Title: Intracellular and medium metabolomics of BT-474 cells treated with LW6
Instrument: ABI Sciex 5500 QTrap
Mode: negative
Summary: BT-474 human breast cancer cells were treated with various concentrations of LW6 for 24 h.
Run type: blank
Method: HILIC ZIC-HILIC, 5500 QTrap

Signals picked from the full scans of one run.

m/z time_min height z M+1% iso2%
71.014 6.93 8.2e3 - - -
74.007 6.97 1.1e3 - - -
88.040 7.09 8.0e3 - - -
88.040 7.15 9.2e3 - - -
71.014 7.27 8.8e3 - - -
120.012 7.29 3.5e4 - - -
79.957 7.33 6.0e2 - - -
115.004 8.07 2.4e4 - - -
99.009 8.23 2.5e3 - - -
71.014 8.32 9.6e3 - - -
87.009 10.37 2.8e3 - - -
173.009 10.45 7.9e3 - - -
111.009 11.04 8.6e3 - - -
156.078 12.82 3.9e2 - - -
131.083 12.91 5.4e3 - - -
156.078 13.90 1.2e2 - - -
156.078 14.77 1.5e2 - - -
156.078 15.96 1.8e2 - - -
156.078 16.80 1.2e2 - - -
